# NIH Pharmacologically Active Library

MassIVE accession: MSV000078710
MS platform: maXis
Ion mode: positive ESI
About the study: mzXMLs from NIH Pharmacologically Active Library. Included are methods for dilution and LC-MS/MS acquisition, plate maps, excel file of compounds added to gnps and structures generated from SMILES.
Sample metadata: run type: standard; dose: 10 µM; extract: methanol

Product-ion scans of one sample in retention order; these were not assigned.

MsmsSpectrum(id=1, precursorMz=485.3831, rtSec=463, m_z=[115.040, 130.063, 132.957, 141.066, 162.187, 215.010, 450.182, 483.248, 483.716, 485.382], h=[17.0, 14.8, 20.5, 15.5, 14.8, 16.7, 20.5, 17.8, 17.4, 100.0])

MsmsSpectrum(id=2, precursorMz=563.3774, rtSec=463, m_z=[89.112, 160.919, 218.952, 275.132, 347.251, 431.272, 520.364, 561.370, 561.389, 563.377], h=[23.1, 24.5, 38.9, 21.8, 23.6, 23.6, 31.9, 26.4, 29.6, 100.0])

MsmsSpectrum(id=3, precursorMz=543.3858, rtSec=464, m_z=[159.943, 194.954, 221.162, 247.025, 371.713, 476.250, 487.307, 541.381, 541.838, 543.387], h=[22.8, 21.9, 21.5, 21.9, 21.5, 22.8, 22.8, 33.3, 21.9, 100.0])

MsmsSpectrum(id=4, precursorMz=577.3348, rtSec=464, m_z=[98.124, 158.963, 168.939, 240.958, 320.105, 384.258, 409.146, 410.141, 574.430, 575.416], h=[30.1, 23.9, 32.9, 100.0, 24.9, 24.4, 35.7, 24.4, 42.7, 45.5])

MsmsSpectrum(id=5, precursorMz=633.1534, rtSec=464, m_z=[100.961, 118.074, 227.040, 267.139, 282.038, 286.011, 442.194, 599.402, 631.431, 633.150], h=[25.4, 22.9, 24.9, 22.9, 26.8, 33.7, 23.9, 23.4, 48.3, 100.0])

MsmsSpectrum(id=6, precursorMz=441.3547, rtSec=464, m_z=[107.079, 175.153, 184.897, 210.201, 218.974, 271.119, 280.203, 393.268, 407.261, 441.359], h=[29.6, 35.5, 25.0, 34.2, 29.6, 32.9, 24.3, 36.8, 26.3, 100.0])

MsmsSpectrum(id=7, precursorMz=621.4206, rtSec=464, m_z=[170.937, 178.932, 240.959, 241.957, 242.959, 409.149, 578.328, 579.327, 580.342, 621.416], h=[34.8, 33.3, 100.0, 29.3, 82.4, 43.6, 46.5, 67.8, 28.9, 82.8])

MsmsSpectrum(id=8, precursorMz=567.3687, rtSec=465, m_z=[142.074, 157.102, 226.950, 363.264, 564.349, 564.381, 565.214, 565.357, 565.386, 567.370], h=[32.8, 64.1, 39.0, 44.1, 31.8, 31.3, 28.7, 32.8, 29.7, 100.0])

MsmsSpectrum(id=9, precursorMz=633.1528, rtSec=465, m_z=[226.950, 285.014, 286.013, 286.999, 356.071, 358.083, 631.395, 631.434, 631.440, 633.152], h=[20.7, 24.7, 22.3, 33.1, 22.3, 22.7, 29.9, 59.0, 51.4, 100.0])

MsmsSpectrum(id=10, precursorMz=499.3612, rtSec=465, m_z=[94.985, 123.114, 184.888, 441.203, 470.076, 471.795, 496.427, 497.277, 497.421, 499.359], h=[11.5, 11.7, 9.7, 15.8, 9.5, 11.1, 9.7, 11.9, 9.3, 100.0])

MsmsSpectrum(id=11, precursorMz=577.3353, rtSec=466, m_z=[170.094, 170.939, 215.127, 240.959, 242.958, 371.161, 535.399, 575.313, 575.387, 575.509], h=[32.4, 42.4, 29.2, 100.0, 78.1, 31.1, 39.7, 33.1, 39.7, 29.8])

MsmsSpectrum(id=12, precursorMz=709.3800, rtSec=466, m_z=[392.215, 414.888, 449.131, 537.379, 538.960, 607.391, 682.783, 706.260, 707.462, 709.383], h=[66.6, 70.1, 57.4, 95.4, 55.2, 83.9, 56.3, 59.7, 65.5, 100.0])

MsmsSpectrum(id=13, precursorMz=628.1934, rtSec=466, m_z=[150.055, 207.034, 282.058, 299.069, 349.205, 355.073, 356.068, 385.136, 431.085, 626.402], h=[32.3, 32.9, 35.4, 46.9, 33.5, 100.0, 54.9, 33.5, 34.2, 36.6])

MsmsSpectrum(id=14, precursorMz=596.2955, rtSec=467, m_z=[140.019, 172.064, 226.966, 288.004, 441.212, 455.286, 497.297, 510.267, 524.304, 596.290], h=[7.7, 7.2, 9.0, 7.4, 9.4, 7.3, 9.8, 7.8, 7.2, 100.0])

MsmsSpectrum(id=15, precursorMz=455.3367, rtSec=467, m_z=[109.010, 154.012, 180.051, 201.052, 229.130, 259.168, 347.130, 411.269, 431.264, 455.332], h=[20.2, 17.0, 19.1, 20.9, 18.4, 16.6, 19.5, 31.4, 16.2, 100.0])

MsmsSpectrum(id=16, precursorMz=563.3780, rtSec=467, m_z=[56.050, 129.141, 403.207, 413.261, 459.343, 501.386, 560.408, 561.395, 561.478, 563.376], h=[27.7, 25.0, 28.8, 25.0, 28.8, 26.6, 26.1, 48.4, 25.5, 100.0])

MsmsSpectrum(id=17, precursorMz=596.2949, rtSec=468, m_z=[123.092, 140.018, 149.809, 281.061, 481.098, 497.276, 582.575, 593.374, 594.472, 596.291], h=[10.6, 10.4, 10.2, 10.6, 9.6, 12.6, 9.4, 10.4, 9.4, 100.0])

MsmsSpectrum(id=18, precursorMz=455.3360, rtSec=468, m_z=[156.096, 180.049, 184.882, 197.106, 224.055, 262.076, 296.160, 397.373, 413.285, 455.333], h=[23.3, 39.0, 23.3, 24.8, 32.9, 24.3, 25.2, 25.2, 26.2, 100.0])

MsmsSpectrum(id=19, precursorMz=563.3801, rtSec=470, m_z=[120.986, 123.114, 161.063, 208.861, 222.819, 233.990, 326.001, 347.175, 437.127, 563.376], h=[36.5, 29.6, 28.3, 25.1, 25.8, 27.7, 26.4, 29.6, 27.7, 100.0])

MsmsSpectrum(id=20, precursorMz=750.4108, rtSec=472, m_z=[387.211, 654.327, 693.349, 694.351, 695.340, 709.380, 710.383, 711.378, 712.376, 713.386], h=[7.3, 6.4, 24.0, 6.9, 9.1, 100.0, 49.2, 53.6, 20.5, 6.4])

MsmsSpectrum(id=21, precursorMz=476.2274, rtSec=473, m_z=[161.142, 199.131, 251.039, 277.150, 307.107, 395.368, 405.163, 415.350, 473.383, 476.225], h=[29.2, 29.2, 39.2, 29.2, 33.3, 28.1, 29.8, 28.7, 38.6, 100.0])

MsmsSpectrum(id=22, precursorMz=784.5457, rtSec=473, m_z=[95.004, 122.096, 123.091, 124.086, 323.201, 551.315, 607.427, 663.448, 663.506, 737.500], h=[11.1, 100.0, 14.3, 26.9, 13.9, 11.5, 14.7, 12.6, 12.4, 12.6])

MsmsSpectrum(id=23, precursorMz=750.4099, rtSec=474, m_z=[487.175, 655.316, 656.329, 693.346, 694.349, 695.347, 709.379, 710.381, 711.379, 712.381], h=[4.9, 7.6, 4.9, 17.3, 8.1, 9.0, 100.0, 40.2, 46.0, 17.0])

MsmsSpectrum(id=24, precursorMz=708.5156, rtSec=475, m_z=[383.133, 429.422, 439.204, 495.269, 496.270, 551.329, 552.333, 607.389, 705.404, 705.483], h=[41.9, 29.8, 74.7, 100.0, 41.5, 90.2, 33.7, 44.4, 33.2, 44.4])

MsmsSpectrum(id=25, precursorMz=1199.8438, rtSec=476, m_z=[537.394, 538.395, 539.395, 540.392, 685.436, 686.438, 687.428, 688.460], h=[100.0, 41.5, 8.0, 4.9, 51.8, 22.9, 7.7, 4.7])

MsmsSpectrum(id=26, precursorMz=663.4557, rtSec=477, m_z=[327.077, 383.139, 384.142, 439.202, 440.202, 495.263, 496.267, 551.325, 552.326, 607.387], h=[31.2, 72.8, 17.8, 81.1, 32.8, 100.0, 30.1, 34.6, 10.9, 12.1])

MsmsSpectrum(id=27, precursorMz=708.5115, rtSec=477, m_z=[383.143, 439.207, 495.265, 496.258, 551.322, 552.323, 607.392, 663.442, 664.473, 706.484], h=[23.8, 48.6, 100.0, 36.1, 66.5, 37.6, 79.6, 27.6, 24.1, 31.7])

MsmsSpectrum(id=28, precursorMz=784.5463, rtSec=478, m_z=[107.072, 122.096, 123.094, 124.085, 495.265, 496.271, 551.322, 552.309, 607.385, 608.392], h=[6.1, 100.0, 12.5, 26.5, 11.5, 5.7, 9.8, 6.1, 8.3, 5.4])

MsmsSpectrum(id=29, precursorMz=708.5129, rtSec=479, m_z=[384.143, 439.204, 440.208, 495.264, 496.263, 551.326, 607.393, 663.450, 664.451, 705.522], h=[23.0, 64.9, 38.7, 64.9, 33.2, 100.0, 46.2, 23.7, 21.1, 20.2])

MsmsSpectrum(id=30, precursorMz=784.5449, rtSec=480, m_z=[107.074, 122.096, 123.091, 124.087, 439.203, 495.264, 496.264, 551.331, 552.332, 607.384], h=[8.8, 100.0, 26.1, 32.0, 14.5, 18.2, 15.1, 12.1, 8.2, 11.3])
